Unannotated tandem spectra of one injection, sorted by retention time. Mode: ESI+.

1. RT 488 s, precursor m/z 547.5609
Very strong (>50%): 311.1854,293.1750. Strong (15-50%): 294.1782,545.4009,329.1978,312.1902. Medium (4-15%): 305.1359,299.1941,432.7884,252.0476,307.0302,106.9632,66.0368,224.1107,232.0123,297.0959,309.1822,255.2300,277.1937,267.1564,316.0724,331.2099,221.0789,333.1906,378.3556,511.3167,221.1292,229.1081,297.1625,296.2012,306.9569,435.3219,290.1896,295.1540,183.1027,255.0806.

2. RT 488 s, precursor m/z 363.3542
Very strong (>50%): 235.1284. Strong (15-50%): 275.1566,223.1310. Medium (4-15%): 236.1290,176.1141,302.1810,234.1559,345.2401,322.2700,325.1930,214.1617,119.0983,242.1987,310.7485,361.1714,252.1298,253.2086,207.2141,233.1505,290.1659,109.1022,175.1432,135.0769,143.0276,149.1360,130.0812,199.1433,224.1375,234.1210,346.2354,123.0401,163.0693,173.1321,261.1752,289.1663,295.2224.

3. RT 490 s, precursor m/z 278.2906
Very strong (>50%): 151.0602,166.0850. Strong (15-50%): 150.0531,152.0656. Medium (4-15%): 134.0591,135.0639,197.0229,149.0621,178.7978,198.0916,163.1508,121.1269,137.8437,195.9160,148.0723,255.1225,237.1151,167.0890,273.1429,106.0656,223.0959,108.0736,197.9067. Weak (<4%): 144.0804.

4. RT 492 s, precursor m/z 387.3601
Very strong (>50%): 259.1279. Strong (15-50%): 260.1331,201.0481,369.2350,385.2403,330.3342,207.0966,178.0955,307.2213,347.2171. Medium (4-15%): 247.1312,135.0512,215.1371,163.1127,200.0405,258.9865,370.2394,273.1766,218.1233,219.1333,339.2452,340.2027,364.8399,177.0907,164.9838,166.0798,330.1606,221.1087,229.0360,233.1508,257.1097,384.4194,210.0818,251.0567,329.2540,330.1208.

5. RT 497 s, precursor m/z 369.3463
Very strong (>50%): 283.1640,281.1815,105.0706,190.1585,303.1821,217.1080,324.3246,367.2658,217.1608,323.1923,305.0946,313.1773,344.2567,137.0994,285.1737,229.1144,299.1898,132.0959,321.1567. Strong (15-50%): 367.2163.

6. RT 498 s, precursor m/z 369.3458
Very strong (>50%): 299.1911. Strong (15-50%): 367.2177,356.2419,304.0554,295.1966,281.1765,105.0683,121.1027,352.1591,147.1171,285.9904,308.2029,136.0594,159.9682,324.2451,351.2819,189.1439,106.0798,202.1654,277.1968,316.9220,324.1949,156.9716,283.1667,345.2426,367.1748,164.0824,204.0858,260.3105,263.1279,311.7314,282.1796,317.1905,346.2327.

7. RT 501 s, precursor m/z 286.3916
Very strong (>50%): 243.2276,244.2332,282.2776. Strong (15-50%): 284.2954,261.2380,225.2282,125.0930,111.1177,183.1244,102.0258,225.1113,254.2068,109.0981,226.9534,256.1405,257.1672,123.1153,201.0156,220.9261,225.0474,190.1693,283.2785,224.2182,243.1415,247.1521,284.3236,133.1157,189.1606,263.9393,153.1651,199.1660,217.1050,235.1028,252.9144,151.1544,152.9410.

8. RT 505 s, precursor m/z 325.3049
Very strong (>50%): 277.2123,323.2375,267.2603,199.1247. Strong (15-50%): 144.0839,318.2024,232.8071,247.0797,113.0539,277.1306,152.1124,166.1257,287.3114,241.1837,262.9472,246.2295,255.1114,302.8974,249.1759,149.8649,259.9414,93.0682,246.8670,322.3806,237.2159,281.7184,309.2800,92.9684,163.1441,193.1227,244.9227,120.9845,150.9682,263.2377,281.1842,291.2380.

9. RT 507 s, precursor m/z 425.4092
Very strong (>50%): 383.1943,392.3377,169.0267,325.2090. Strong (15-50%): 320.1971,349.2666,219.1077,378.2197,140.0676,289.2069,319.1829,325.2678,342.1506,359.2345,259.0532,281.1774,288.9206,301.1920,301.1407,141.9607,258.1091,338.2079,220.9320,265.0717,360.1631,423.2428,328.1271,339.0173,296.1350,387.1725,287.1942.

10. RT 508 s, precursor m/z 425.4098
Very strong (>50%): 288.9202,325.2673,220.9290,287.1923,281.1742,326.2697,401.1884,374.9217,200.9844,355.1794,383.1727,169.0553,201.1156,418.9880,423.7927. Strong (15-50%): 269.1444,326.6689,162.0061,295.1436,107.0826,241.1405,246.8140,295.2702,423.7640,273.1559,82.9506,378.2397,317.2059,264.8970,280.2137,296.1458,392.8231,337.1988,423.1845,288.3076,324.1736.

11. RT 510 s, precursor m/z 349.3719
Very strong (>50%): 347.1739,217.1546. Strong (15-50%): 347.2535,205.1546,304.1953,213.1696,168.0708,162.1328,203.1061,203.8102,273.2282,123.0047,335.3228,283.2305,113.9934,157.1014,241.1900,287.2372,302.8836,335.1880,309.2327,347.2052,185.0090,287.2738,325.2458,137.0595,149.1276,233.1565,142.9776,191.1144,249.2023,254.1468,347.1462,195.1176,224.1255,281.9041.

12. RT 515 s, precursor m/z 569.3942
Very strong (>50%): 226.9492,362.9230. Strong (15-50%): 430.9157,288.9212,185.8894,354.1931,569.3870,320.0435,189.0888,556.7013,322.1405,263.1564,311.1407,490.9915,525.1991,344.2885,437.1165,509.7606,496.8611,566.4407,176.0269,214.0243,243.9451,326.2077,389.1743,447.8929,295.9504,473.4617,523.8182,567.3458,227.9431,523.1349,405.8552,551.3280,555.0636,567.1230.

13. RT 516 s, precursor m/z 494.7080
Very strong (>50%): 288.9218,226.9506. Strong (15-50%): 356.9080,289.9359,451.1019,485.8912,490.6629,429.1861,347.2656,362.9226,158.9663,479.3850,398.3102,492.3176,327.7711,423.1628,436.4155,441.1265,454.3246,212.2180,138.0963,226.1746,235.1396,263.1608,491.3553,191.1011,199.7958,290.9365,359.2166,373.2209,454.8465,493.0603,305.9122,442.0927,450.2357,291.2184.

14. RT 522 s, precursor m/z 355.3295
Very strong (>50%): 353.2664,220.9324. Strong (15-50%): 288.9240,331.2972,313.2067,217.1729,307.1898,332.3062,190.8537,309.1551,226.9508,277.1912,333.8894,145.0967,135.1166,325.2097,201.8634,283.3349,295.1992,303.1860,229.1569,242.2087,352.2201,313.2914,314.2995,176.1523,185.8497,335.7249,112.9908,230.0979,296.1301,353.3453,203.0642,326.2275,280.1782.

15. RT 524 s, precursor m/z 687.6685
Very strong (>50%): 355.2280. Strong (15-50%): 356.2303. Medium (4-15%): 226.9522,151.0715,356.2694,359.2736,685.4720,358.2224,438.2265,684.4743,454.8725,277.1282,357.1679,357.2283,329.8647,441.1897,228.9792,271.0162,610.8125,226.0492,459.7714,198.9529,353.2630,355.1021,545.2958,561.3301,327.2420,351.1675,145.1063,350.2804,666.9258.

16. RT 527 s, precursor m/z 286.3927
Very strong (>50%): 220.9331,284.2919. Strong (15-50%): 141.8943,123.0090,221.9347,268.9483,141.9559,224.1432,251.1098,99.9854,154.0701,217.9059,90.9776,284.3238,139.0730,269.1311,137.0944,135.1415,167.1353,193.0037,269.8728,275.0735,284.2461,216.0677,230.8373,266.1519,217.0342.

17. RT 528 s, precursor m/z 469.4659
Very strong (>50%): 466.5376,467.5375. Strong (15-50%): 355.2205,467.7799,390.6519,379.2652,434.2173,435.2547,467.3322,265.9536,353.2591,330.9124,382.8162,175.1489,428.7147,461.3710,172.0362,351.1360,466.7475,167.0683,214.2487,306.2141,385.2422,422.8624,439.2042,345.2866,462.0895,226.9522,367.4019,259.1042,335.1911,383.2407,427.3435,466.8228,194.1056,325.2956.

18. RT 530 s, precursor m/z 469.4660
Very strong (>50%): 467.5362,466.5323. Strong (15-50%): 466.3210,403.2207,467.3512,466.8584,239.0487,467.2867,187.1422,206.9641,229.1734,200.9509,466.8153,346.9744,151.0680,268.9639,355.2835,360.6797,435.9475,308.8591,379.2915,459.1369,192.1359,381.2593,217.0863,449.1654. Medium (4-15%): 163.1450,166.2072,215.1027,226.9510,362.6821,381.3254,429.3652,459.0261,365.8615,119.9028.

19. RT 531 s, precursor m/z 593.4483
Very strong (>50%): 533.2511,534.2603,447.2141,460.2220. Strong (15-50%): 478.2668,461.2277,283.1521,566.2689,525.8220,226.9460,388.8471,525.3804,460.2929,408.0907,582.6929,448.2231,477.2184,565.2807,133.0942,263.1268,313.2148,323.2481,445.2422,514.4481,149.1318,184.8809,495.5787,288.9215,330.9113,474.2361,504.2026,564.2347,459.2175,501.7922,433.1880,489.2543.

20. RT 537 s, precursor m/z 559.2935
Very strong (>50%): 288.9200. Strong (15-50%): 424.8962,135.0584,187.0777,555.8532,139.0731,355.8554,406.2614,240.9181,245.1129,541.3371,525.8257,431.8532. Medium (4-15%): 331.2896,461.3206,467.7724,491.2002,229.1171,277.0446,356.9057,548.8182,135.1139,220.9311,498.9143,526.3507,382.2330,424.3789,511.3586,235.1332,481.2958,510.3419,517.3303,549.9752,443.2393,493.1385,292.7108.

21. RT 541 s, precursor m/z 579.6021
Very strong (>50%): 301.2096. Medium (4-15%): 302.2129,577.4214. Weak (<4%): 303.2181,563.4185,245.1685,508.3646,309.1467,319.2325,179.1915,155.8042,321.1771,165.1263,538.4735,279.2249,566.0435,576.4325,524.1830,228.1838,301.2954,138.0654,309.1782,525.9252,529.7158,550.1376,393.2210,576.3442,100.9909,131.0863,239.0985,577.3312.

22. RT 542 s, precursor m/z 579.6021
Very strong (>50%): 301.2083. Medium (4-15%): 302.2119,301.1689,313.2054,303.2195,372.9354,277.1272,407.2243,298.1978,333.1902,344.8580,576.3824,330.3408,204.0971,211.0534,533.2768,529.3635. Weak (<4%): 384.2274,523.3316,253.1165,319.2398,136.0779,277.1636,381.2021,195.1164,190.0345,270.1639,539.1668,223.1402,236.1013,266.0609,313.1667,565.3817,577.9008,260.2013,261.1139.

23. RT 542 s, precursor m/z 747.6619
Very strong (>50%): 709.3724,745.4702,575.5052,701.3954,615.3393,509.2847,702.4042,551.2988,343.1673. Strong (15-50%): 301.2054,429.2209,575.3355,510.3048,576.5051,496.2721,469.2626,579.3194,552.3010,731.4860,290.2741,533.3032,193.1088,621.3418,379.2500,603.3283,710.3900,453.3100,303.1554,306.1412,339.1880,375.1411,103.9830,153.0490,271.1266,377.2372,404.2016.

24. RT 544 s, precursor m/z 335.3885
Very strong (>50%): 276.2224,313.2037,295.1908,285.2205,276.7196. Strong (15-50%): 331.2090,257.2467,312.2374,303.3510,111.1203,294.2305,285.7321,317.2143,240.2355,215.1324,241.2267,46.9964,333.1754,287.1728,297.2018,303.2366,314.1991,198.1808,285.3241,275.2582,287.0412,296.1943,258.2454,332.2135,303.7416.

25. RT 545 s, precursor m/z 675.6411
Very strong (>50%): 351.2838. Strong (15-50%): 673.4269,321.1598,601.3702,379.2028,555.3401,184.1324,444.2820. Medium (4-15%): 247.1281,630.4200,174.1466,359.1848,378.2035,433.3131,295.1633,515.2909,338.1580,354.2155,183.1183,209.8807,288.1581,337.2709,417.3101,583.3429,611.0795,490.3389,590.3755,174.1229,208.0968,394.1801,423.2426,326.1681,261.1616,282.1154,402.2186,657.4266.

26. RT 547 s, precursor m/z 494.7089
Very strong (>50%): 295.1944,288.9193,281.1841,181.1337. Strong (15-50%): 194.1418,164.2021,163.1225,255.1598,298.0775,275.2750,367.2473,481.3291,271.3396,237.0687,281.1340,331.2149,214.1644,223.1193,280.2170,388.2877,315.0680,220.9307,365.2613,204.1369,266.1649,279.1081,491.3275,165.0832,319.2718,240.2634,333.2847,421.2967,298.2288,313.2018,332.2292,367.1352.

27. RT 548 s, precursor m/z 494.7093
Very strong (>50%): 288.9211,242.2816,295.2007,425.8156,205.0968,478.3917,339.3993,330.2656,231.1554,226.9594,349.2451,240.1591,237.1520,255.0841,332.2180,345.2026,373.1631,429.1859,492.5514,54.0780,371.2317. Strong (15-50%): 331.2103,409.1956,482.2477,185.0905,337.2541,163.1331,427.2420,441.0887,479.3804,171.1191,313.2034,427.6864,415.2286,278.2223,395.2415.

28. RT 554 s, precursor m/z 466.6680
Very strong (>50%): 432.2962,271.3262,431.2817,218.9411,311.2392,135.1159,433.3054,447.1396,242.2811,430.1045,326.0929,165.0907,309.2340,340.2164,406.9789,284.2156,464.2654,307.9439,334.1824,355.2279,357.2339,428.2326,333.9169,417.2746,452.3393,239.1754,347.1159.

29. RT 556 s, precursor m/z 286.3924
Very strong (>50%): 284.2930. Medium (4-15%): 154.1321,144.1319,149.1302,268.2958,66.9392,163.1417,83.0721,77.0032,178.1862,146.0690,119.0810,253.2151,269.1479,246.2704,200.0770,261.0693,265.1693,111.0820,126.0989,218.9593,281.1645,284.3316,214.1822,268.0454,244.9198,284.2130,157.0267,139.9830,248.2365,112.1185.

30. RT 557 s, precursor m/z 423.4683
Very strong (>50%): 295.1935. Strong (15-50%): 331.2136,421.2327,327.2242,359.2081,341.1936,177.0194,268.1370,220.9314,295.2400,145.0990,411.7385,413.8512,321.2139,380.9818,158.0636,288.9193,385.1382,128.0398,314.0170,305.0461,343.0946. Medium (4-15%): 124.0912,237.1185,394.1663,205.8187,217.1932,238.2630,314.2076,421.1303,337.2214,149.1328,158.9858,194.8530,332.2110,333.2675.

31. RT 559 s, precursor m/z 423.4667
Very strong (>50%): 295.1920,359.2089,288.9233,313.2038. Strong (15-50%): 303.9137,326.2809,370.2480,385.6770,133.0422,175.1547,331.2086,257.2247,279.0827,404.0945,285.2308,314.2567,342.1899,374.0248,129.0936,229.1987,413.3449,242.9337,336.1774,403.7985,284.1897,332.2216,137.0947,160.1095,179.1467,220.9309,340.2432,346.2425,314.1885,355.1540,402.1643,421.3344.

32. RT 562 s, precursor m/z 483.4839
Very strong (>50%): 480.5492,481.2757,481.5509,441.2951,449.2799,273.1463,325.7597. Strong (15-50%): 241.1531,152.0733,444.4514,321.0887,450.2797,403.3265,339.1975,481.5176,350.7641,418.8581,461.1500,296.3590,345.9313,121.1051,333.2163,443.2652,462.9254,181.0832,317.1493,387.2099,319.3898,374.8874,414.3246,444.1536,215.1446,455.9207,133.0835,366.8994,441.1679.

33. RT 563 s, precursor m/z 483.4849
Very strong (>50%): 480.5493,481.5476. Strong (15-50%): 99.0818,370.1995,257.0418,375.2369,110.0206,371.2341,459.7348,203.1085,305.1699,146.1215,480.3072,440.3209,441.3630,259.1265,137.0942,193.0006,446.3738,191.1388,169.0655,298.9161,481.2599,226.9484,233.1439,369.3307,441.2984,445.2686,447.0763,457.3014,165.1213,195.0577,251.8101,481.3340,478.9299,195.0994.

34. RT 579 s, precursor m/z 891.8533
Very strong (>50%): 465.2757. Strong (15-50%): 466.2780,408.2087. Medium (4-15%): 467.2690,409.2151,466.5358,467.5322,432.9368,449.3098,109.0999,211.0793,692.7599,337.1325,827.2365,412.8664,308.1292,469.0121,354.1461,424.9155,393.2615,811.7337,158.9602,761.7978,401.0464,226.9471,841.7480,181.0105,392.2441,841.6441,310.9305,346.7379,291.0951,353.1455,465.3770,307.1517,371.1501.

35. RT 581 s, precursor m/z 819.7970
Very strong (>50%): 817.5459,226.9497. Strong (15-50%): 477.2468,786.5560,341.2411,158.9725,577.3067,667.9453,801.5571,233.1225,785.5551,409.2544,200.8541,275.0862,412.2313,246.1228,357.1795,730.4463,269.9901,329.1708,455.2410,165.0497,456.2463,711.7832,720.3044,291.1186,342.2456,356.8087,438.2283,576.1213,269.1046,289.1388,353.1675,77.0309,395.2597,463.0951.

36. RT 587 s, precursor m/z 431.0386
Very strong (>50%): 226.9505. Strong (15-50%): 158.9631,429.3225. Medium (4-15%): 227.9509,362.9316,411.3213,145.1060,233.1902,190.0677,428.2213,271.2090,334.3034,198.1336,364.3382,95.0895,133.1019,191.1366,397.3293,142.0345,321.2813,177.1092,325.9213,107.0806,230.1216,377.3190,123.1152,360.3111,428.3031,151.0736,269.1839,221.0317,226.1235,285.2108,322.0868,331.2971. Weak (<4%): 125.1308.

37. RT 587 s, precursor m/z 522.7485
Very strong (>50%): 251.0755,184.8846,520.5739,388.8507,248.2452,462.8354,243.1042,253.0948,283.1873,229.1052,270.3118,257.1926,295.1110,383.3376,475.2536. Strong (15-50%): 203.1404,520.6587,106.0738,113.0943,281.2480,453.2642,253.8965,409.2317,472.0785,385.1806,475.3117,520.3454,209.1152,296.9795,317.1457,321.8559,409.0465,487.3439,517.3488,481.3628,456.8337.

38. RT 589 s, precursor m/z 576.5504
Very strong (>50%): 226.9485,573.9089,158.9624,573.3852. Strong (15-50%): 285.2448,557.4139,574.3939,242.9249,184.8932,216.9237,155.1026,358.9041,111.0403,135.0565,306.8868,377.2233,574.2718,441.2944,463.2777,574.9434,127.0756,414.8037,289.2183,507.1696,311.9294,430.9037,323.1792,224.0845,531.2770,565.9120,176.9587,251.1297,265.2187,361.2608,461.1724,560.3829.

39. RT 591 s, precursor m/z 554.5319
Very strong (>50%): 552.3898,383.2453,467.2903,158.9704,412.8266,543.4089,362.9299,135.0006,289.1801,425.2485,465.7814,533.3417,509.2858,283.2038,349.1925,537.3895,213.0854,418.7803,550.1291,190.1225,216.9201,551.9232,551.6219. Strong (15-50%): 226.9511,552.5667,441.2853.

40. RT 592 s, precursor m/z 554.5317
Very strong (>50%): 552.3541,135.0507,226.9489,430.9044,551.8940,552.3945,417.2362,173.1582,216.9288,418.8819,475.2617. Strong (15-50%): 243.1505,149.9916,301.1196,491.8352,421.2887,518.3264,524.8674,256.2579,441.3011,543.3730,185.0901,301.2059,508.4325,257.2370,380.2935,507.9793,416.8599,551.5816,399.2513,244.9164,404.9184,551.6284,552.8964,120.8816,193.0812.

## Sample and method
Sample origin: Cyanobacteria
MS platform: maXis
Preparation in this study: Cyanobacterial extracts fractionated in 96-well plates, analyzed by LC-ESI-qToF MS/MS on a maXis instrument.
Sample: method: LC-ESI-qToF MS/MS, maXis
Dataset: Cyanobacteria
